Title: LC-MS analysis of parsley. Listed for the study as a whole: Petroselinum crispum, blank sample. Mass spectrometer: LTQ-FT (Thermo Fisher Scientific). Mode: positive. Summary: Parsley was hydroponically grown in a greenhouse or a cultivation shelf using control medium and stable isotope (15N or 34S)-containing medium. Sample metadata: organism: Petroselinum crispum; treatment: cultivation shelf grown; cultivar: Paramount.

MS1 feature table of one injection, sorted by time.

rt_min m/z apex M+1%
9.92 311.9717 3.1e4 -
9.95 502.6340 1.3e5 -
9.95 789.8492 1.2e5 -
9.95 921.4846 1.0e5 -
9.95 400.9375 8.6e4 -
9.95 567.9280 8.1e4 -
9.95 368.6001 7.6e4 -
9.95 751.7710 7.5e4 -
9.95 1348.9182 7.3e4 -
9.95 583.8942 6.9e4 -
9.95 460.7494 6.7e4 -
9.95 642.8779 5.9e4 -
9.95 517.5943 5.4e4 -
9.95 519.9619 4.8e4 -
9.95 610.9214 4.5e4 -
9.95 670.7134 4.1e4 -
9.95 652.9156 4.1e4 -
9.95 634.5838 3.9e4 -
9.95 459.9645 3.9e4 -
9.95 556.8962 3.2e4 -
9.98 502.6431 1.3e5 -
9.98 563.8339 1.1e5 -
9.98 845.0767 9.9e4 -
9.98 1343.8823 9.8e4 -
9.98 395.9596 7.7e4 -
9.98 448.2611 5.6e4 -
9.98 522.2252 5.5e4 -
9.98 517.3460 5.4e4 -
9.98 495.4431 5.3e4 -
9.98 629.9351 5.2e4 103
9.98 280.9928 4.9e4 -
9.98 1118.8726 4.9e4 -
9.98 749.4231 4.9e4 -
9.98 450.7873 4.8e4 -
9.98 396.9606 4.5e4 -
9.98 327.5175 3.3e4 -
9.98 654.9148 3.2e4 -
10.01 243.9971 1.1e5 -
10.01 1353.9945 8.3e4 -
10.01 480.4926 7.8e4 -
10.01 327.9848 7.1e4 -
10.01 582.8937 6.8e4 -
10.01 960.9615 6.2e4 -
10.01 623.9191 5.7e4 -
10.01 595.9241 5.3e4 -
10.01 643.8793 4.6e4 -
10.01 397.9574 4.5e4 -
10.01 667.9112 4.2e4 -
10.01 492.9754 4.1e4 -
10.03 552.8750 1.3e5 -
10.03 394.9219 1.3e5 -
10.03 192.0610 1.2e5 -
10.03 691.0865 1.2e5 -
10.03 1125.8721 1.1e5 -
10.03 518.0909 1.1e5 -
10.03 394.9154 1.0e5 -
10.03 502.6148 9.1e4 -
10.03 610.8889 8.6e4 -
10.03 483.0720 7.5e4 -
10.03 1129.4046 6.7e4 -
10.03 613.8870 6.3e4 -
10.03 709.9055 6.2e4 -
10.03 481.9433 5.8e4 -
10.03 368.5910 5.6e4 -
10.03 460.7339 5.2e4 -
10.03 511.9373 5.1e4 -
10.03 425.2930 5.1e4 -
10.03 402.9357 4.9e4 -
10.03 565.9300 4.8e4 -
10.03 516.7273 4.3e4 -
10.03 304.9688 4.1e4 -
10.07 192.0618 1.3e5 -
10.07 1105.7452 1.1e5 -
10.07 613.6917 1.1e5 -
10.07 425.2992 1.1e5 -
10.07 460.7403 1.0e5 -
10.07 921.4550 1.0e5 -
10.07 197.0407 8.9e4 -
10.07 519.5867 8.9e4 67
10.07 368.5943 8.2e4 -
10.07 559.4521 7.7e4 -
10.07 540.9324 7.5e4 -
10.07 615.7915 7.4e4 -
10.07 151.0346 7.0e4 -
10.07 840.1458 6.7e4 -
10.07 218.9826 5.9e4 -
10.07 480.1720 5.7e4 -
10.07 750.9869 5.6e4 -
10.07 309.9743 5.2e4 -
10.07 458.9656 4.2e4 -
10.07 520.8404 4.0e4 -
10.07 327.5271 4.0e4 -
10.07 747.8665 3.9e4 -
10.07 558.5842 3.9e4 -
10.07 422.2996 3.7e4 -
10.07 327.5368 3.5e4 -
10.07 401.9393 3.4e4 -
10.07 710.8978 3.1e4 -
10.09 641.8820 1.2e5 36
10.09 847.0655 1.2e5 -
10.09 1382.1643 1.2e5 -
10.09 400.9388 7.7e4 -
10.09 560.7595 7.5e4 -
10.09 674.4839 7.2e4 -
10.09 451.9496 6.1e4 -
10.09 516.2333 5.7e4 -
10.09 584.8904 5.6e4 -
10.09 559.8873 4.4e4 -
10.09 564.2759 4.4e4 -
10.09 351.0010 4.2e4 -
10.09 520.9655 3.9e4 -
10.09 517.4702 3.8e4 -
10.09 519.6040 2.9e4 -
10.12 1122.3611 1.3e5 -
10.12 243.0004 1.2e5 -
10.12 966.1200 1.2e5 -
10.12 610.5687 1.1e5 -
10.12 839.1662 1.1e5 -
10.12 280.9929 9.4e4 -
10.12 395.9599 8.9e4 -
10.12 671.9657 8.8e4 -
10.12 481.7789 8.6e4 -
10.12 509.9400 8.0e4 -
10.12 450.5052 7.8e4 -
10.12 561.6345 6.4e4 -
10.12 439.9317 6.0e4 -
10.12 368.5976 5.7e4 -
10.12 450.2235 5.5e4 -
10.12 1126.0220 5.3e4 -
10.12 842.1111 5.2e4 -
10.12 480.8135 5.0e4 -
10.12 539.6038 4.4e4 -
10.12 378.9958 3.9e4 -
10.12 327.5131 3.9e4 -
10.12 654.8629 2.9e4 -
10.15 518.4641 1.3e5 -
10.15 539.9319 1.2e5 34
10.15 481.1349 1.2e5 -
10.15 518.8378 1.1e5 -
10.15 394.9344 1.1e5 -
10.15 846.0699 1.1e5 -
10.15 218.9836 9.5e4 -
10.15 614.3482 8.6e4 -
10.15 425.3077 8.2e4 -
10.15 483.7212 7.9e4 -
10.15 479.8521 7.9e4 -
10.15 482.1015 7.6e4 -
10.15 841.1270 7.4e4 -
10.15 564.7185 6.7e4 -
10.15 745.5431 6.3e4 -
10.15 562.5123 6.0e4 -
10.15 520.3379 6.0e4 -
10.15 451.0697 5.6e4 -
10.15 609.5347 5.1e4 -
10.15 502.6496 5.0e4 -
10.15 527.0741 4.9e4 -
10.15 257.9767 4.8e4 -
10.15 448.5403 4.2e4 -
10.15 496.4407 4.2e4 -
10.15 169.0458 3.4e4 -
10.15 395.4530 3.3e4 -
10.18 266.0189 6.9e4 -
10.18 295.9684 3.0e4 -
10.73 691.1092 3.1e4 -
10.76 442.7957 4.1e4 -
10.79 274.8732 3.9e4 -
10.82 290.8471 1.1e5 -
10.82 292.8453 3.2e4 -
10.82 786.5945 3.2e4 -
10.82 450.7507 3.1e4 -
10.85 706.5936 7.2e4 -
10.85 774.5808 5.1e4 27
10.85 552.8884 4.5e4 -
10.85 874.5159 3.9e4 -
10.85 502.6281 3.0e4 -
10.88 448.7524 9.4e4 -
10.88 722.5670 6.9e4 -
10.88 614.3157 5.4e4 -
10.88 691.1035 4.6e4 -
10.88 552.8803 4.3e4 -
10.88 348.8170 4.0e4 -
10.88 808.5264 3.6e4 -
10.88 692.6168 3.5e4 -
10.88 758.6070 3.0e4 -
10.88 1105.7439 2.9e4 -
10.91 622.6316 1.1e5 15
10.91 640.6037 5.8e4 -
10.91 298.8017 5.7e4 -
10.91 590.6838 4.0e4 -
10.91 644.5621 3.1e4 -
10.91 366.7892 3.0e4 -
10.94 554.6444 1.3e5 -
10.94 212.8423 1.3e5 -
10.94 638.6060 1.2e5 -
10.94 432.7268 1.1e5 -
10.94 538.6703 1.0e5 -
10.94 364.7910 8.7e4 -
10.94 212.8414 7.4e4 -
10.94 454.7090 7.2e4 -
10.94 556.6425 6.4e4 -
10.94 280.8297 6.2e4 -
10.94 522.6964 6.0e4 -
10.94 628.5881 6.0e4 -
10.94 606.6062 5.8e4 -
10.94 416.7528 5.3e4 -
10.94 796.5114 4.9e4 -
10.94 712.5501 4.6e4 -
10.94 472.6812 4.6e4 -
10.94 798.5093 4.5e4 -
10.94 540.6683 4.5e4 -
10.94 880.4729 4.4e4 -
10.94 386.7214 4.3e4 -
10.94 348.7655 4.2e4 -
10.94 438.7350 4.2e4 -
10.94 590.6318 4.2e4 -
10.94 780.5370 3.9e4 -
10.94 696.5758 3.9e4 -
10.94 434.7252 3.7e4 -
10.94 612.6142 3.6e4 -
10.94 864.4993 3.6e4 -
10.94 882.4708 3.4e4 -
10.94 608.6040 3.2e4 -
10.94 812.4856 3.2e4 -
10.94 690.5677 3.2e4 -
10.94 814.4828 3.0e4 -
10.94 866.4974 3.0e4 -
10.94 516.6884 3.0e4 -
10.94 718.5057 2.9e4 -
10.94 630.5854 2.9e4 -
10.97 606.6581 8.4e4 -
10.97 690.6196 7.3e4 -
10.97 708.5912 6.8e4 -
10.97 790.5548 6.2e4 -
10.97 382.7632 5.7e4 -
10.97 724.5648 4.6e4 -
10.97 806.5292 4.2e4 -
10.97 789.8727 4.1e4 -
10.97 608.6558 3.5e4 -
11.00 532.7140 9.9e4 -
11.00 600.7016 8.8e4 -
11.00 466.7246 6.9e4 -
11.00 550.6861 6.3e4 -
11.00 516.7400 6.1e4 -
11.00 792.5530 5.8e4 -
11.00 432.7785 4.8e4 -
11.00 858.5430 4.7e4 -
11.00 534.7122 4.4e4 -
11.00 876.5145 4.4e4 -
11.00 958.4782 4.2e4 -
11.00 584.7277 3.6e4 -
11.00 602.6997 3.3e4 -
11.00 860.5408 3.2e4 -
11.00 890.4909 2.9e4 -
11.00 842.5685 2.9e4 -
11.03 632.6494 1.3e5 -
11.03 616.6755 1.2e5 -
11.03 700.6372 9.6e4 -
11.03 634.6472 8.0e4 -
11.03 716.6111 7.9e4 -
11.03 684.6634 6.9e4 -
11.03 784.5983 6.4e4 -
11.03 618.6734 5.9e4 -
11.03 768.6247 5.8e4 -
11.03 800.5733 5.8e4 -
11.03 870.5587 5.8e4 -
11.03 852.5869 5.5e4 -
11.03 786.5954 5.3e4 -
11.03 718.6093 5.2e4 -
11.03 854.5841 4.6e4 -
11.03 938.5449 4.6e4 -
11.03 836.6114 4.1e4 -
11.03 802.5705 4.0e4 -
11.03 686.6608 3.8e4 -
11.03 770.6231 3.6e4 -
11.03 1348.9177 3.4e4 -
11.03 668.6892 3.1e4 -
11.03 752.6501 3.0e4 -
11.03 804.5682 2.9e4 -
11.06 952.5223 4.0e4 -
11.06 920.5753 3.7e4 -
11.06 208.8835 3.2e4 -
11.06 982.6052 3.2e4 -
11.08 274.8731 1.2e5 -
11.08 614.3236 1.1e5 -
11.08 730.7198 3.6e4 -
11.08 410.9855 2.9e4 -
11.11 578.7710 5.8e4 -
11.11 664.7289 3.5e4 -
11.11 662.8698 3.3e4 -
11.11 686.6936 3.3e4 -
11.11 429.2400 3.0e4 -
11.11 494.9468 3.0e4 -
11.14 662.7327 7.5e4 -
11.14 502.6498 7.4e4 -
11.14 1030.5282 7.0e4 54
11.14 1014.5539 6.8e4 52
11.14 596.7431 6.6e4 -
11.14 394.9399 6.0e4 -
11.14 630.6886 5.2e4 -
11.14 646.7591 4.8e4 -
11.14 428.8203 4.5e4 -
11.14 832.6540 4.4e4 -
11.14 645.7114 3.9e4 -
11.14 1000.5787 3.9e4 -
11.14 660.6849 3.7e4 -
11.14 542.8278 3.6e4 -
11.14 619.7054 3.5e4 -
11.14 898.6439 3.3e4 -
11.14 829.6081 3.2e4 -
11.14 626.6738 3.1e4 -
11.14 728.6740 3.1e4 -
11.14 939.5757 3.0e4 -
11.14 710.7493 2.9e4 -
11.14 897.5952 2.9e4 -
11.17 846.6304 1.3e5 23
11.17 274.8733 1.3e5 -
11.17 946.5655 1.3e5 25
11.17 528.7558 1.2e5 -
11.17 680.7048 1.0e5 -
11.17 914.6181 9.0e4 17
11.17 830.6556 8.5e4 -
11.17 964.5380 8.5e4 -
11.17 444.7942 8.2e4 -
11.17 746.6945 7.9e4 -
11.17 342.8608 7.8e4 -
11.17 1105.7781 5.8e4 -
11.17 1048.4997 5.7e4 -
11.17 494.8098 5.3e4 -
11.17 668.6740 5.3e4 -
11.17 737.6616 5.2e4 -
11.17 703.6655 5.2e4 55
11.17 1046.5017 5.1e4 -
11.17 998.5803 4.9e4 -
11.17 1098.5149 4.8e4 -
11.17 1082.5406 4.5e4 -
11.17 745.6478 4.5e4 48
11.17 748.6920 4.5e4 -
11.17 1116.4887 4.2e4 -
11.17 782.6376 4.1e4 -
11.17 1066.5675 4.0e4 -
11.17 771.6540 4.0e4 62
11.17 258.8995 3.9e4 -
11.17 855.6167 3.9e4 -
11.17 866.5999 3.9e4 -
11.17 879.5785 3.8e4 -
11.17 276.8715 3.7e4 -
11.17 744.6472 3.7e4 -
11.17 687.6914 3.7e4 -
11.17 753.6351 3.6e4 -
11.17 360.8327 3.6e4 -
11.17 898.5973 3.6e4 -
11.17 816.6787 3.5e4 -
11.17 702.6665 3.5e4 -
11.17 813.6350 3.2e4 -
11.17 410.8481 2.9e4 -
11.20 930.5921 1.3e5 23
11.20 691.1313 1.2e5 -
11.20 502.6436 1.2e5 -
11.20 426.8222 1.1e5 -
11.20 962.5397 1.0e5 -
11.20 653.6986 6.0e4 49
11.20 661.6856 5.8e4 55
11.20 798.6120 5.7e4 -
11.20 512.7815 5.5e4 -
11.20 821.6213 4.7e4 51
11.20 882.5738 4.4e4 -
11.20 966.5356 4.3e4 -
11.20 736.6613 4.1e4 -
11.20 1114.4889 3.8e4 -
11.20 820.6222 3.8e4 -
11.20 1084.5403 3.8e4 -
11.20 652.6995 3.7e4 -
11.20 1100.5139 3.5e4 -
11.20 871.5888 3.5e4 66
11.20 788.6265 3.3e4 -
11.20 905.5817 3.3e4 66
11.20 882.6701 3.1e4 -
11.23 614.3530 9.3e4 -
11.23 691.1453 8.1e4 -
11.23 462.7663 4.5e4 -
11.23 578.7719 4.3e4 -
11.23 208.8840 3.9e4 -
11.23 378.8050 3.2e4 -
11.23 832.5906 3.1e4 -
11.26 852.5965 7.2e4 -
11.26 870.5676 5.4e4 -
11.26 1036.4913 4.9e4 -
11.26 938.5549 4.1e4 -
11.26 1022.5167 3.5e4 -
11.26 410.8061 3.1e4 -
11.29 784.6079 8.3e4 -
11.29 616.6849 8.3e4 -
11.29 448.7620 8.1e4 -
11.29 868.5688 8.1e4 -
11.29 952.5312 6.9e4 -
11.29 600.7113 6.8e4 -
11.29 516.7496 6.6e4 -
11.29 1054.4663 6.3e4 -
11.29 702.6436 5.9e4 -
11.29 786.6054 5.7e4 -
